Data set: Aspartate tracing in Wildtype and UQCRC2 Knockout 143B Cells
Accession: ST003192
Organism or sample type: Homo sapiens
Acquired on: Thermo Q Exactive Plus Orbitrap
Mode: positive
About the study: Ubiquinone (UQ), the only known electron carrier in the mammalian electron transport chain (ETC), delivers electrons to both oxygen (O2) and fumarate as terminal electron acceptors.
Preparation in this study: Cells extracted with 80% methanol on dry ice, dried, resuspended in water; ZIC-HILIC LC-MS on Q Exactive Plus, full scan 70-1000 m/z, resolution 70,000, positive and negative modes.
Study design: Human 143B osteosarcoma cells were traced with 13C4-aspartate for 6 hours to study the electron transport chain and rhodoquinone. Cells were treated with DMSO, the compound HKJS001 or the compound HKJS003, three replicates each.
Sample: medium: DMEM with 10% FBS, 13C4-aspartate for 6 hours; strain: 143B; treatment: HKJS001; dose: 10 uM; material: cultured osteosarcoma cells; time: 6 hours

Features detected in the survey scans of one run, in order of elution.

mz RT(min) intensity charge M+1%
115.076 15.31 3.2e4 - -
237.221 15.31 2.9e4 - -
226.180 15.33 3.8e4 - -
244.190 15.33 3.0e4 - -
138.102 15.33 2.9e4 - -
175.112 15.33 2.8e4 - -
313.933 15.33 2.7e4 - -
220.169 15.35 2.5e4 - -
185.111 15.38 1.3e5 - -
243.185 15.38 4.5e4 - -
685.202 15.38 4.4e4 - -
123.060 15.38 3.7e4 - -
444.404 15.38 3.6e4 - -
235.117 15.38 3.1e4 - -
254.159 15.38 3.1e4 - -
388.253 15.38 3.0e4 - -
124.041 15.40 1.3e5 - -
157.097 15.40 4.4e4 - -
205.004 15.40 3.1e4 - -
371.339 15.43 3.4e4 - -
99.092 15.43 3.3e4 - -
111.117 15.43 3.2e4 - -
111.081 15.45 4.7e4 - -
99.056 15.45 3.8e4 - -
364.226 15.45 3.7e4 - -
237.185 15.45 3.2e4 - -
204.123 15.48 4.4e4 - -
147.113 15.48 3.5e4 - -
255.195 15.48 3.1e4 - -
215.153 15.50 2.3e5 - -
418.379 15.50 3.9e4 - -
178.086 15.50 3.6e4 - -
202.122 15.50 3.4e4 - -
185.082 15.50 2.9e4 - -
358.233 15.52 4.6e4 - -
181.059 15.52 3.6e4 - -
140.071 15.52 3.5e4 - -
79.055 15.52 3.3e4 - -
210.112 15.52 2.9e4 - -
115.075 15.55 2.7e4 - -
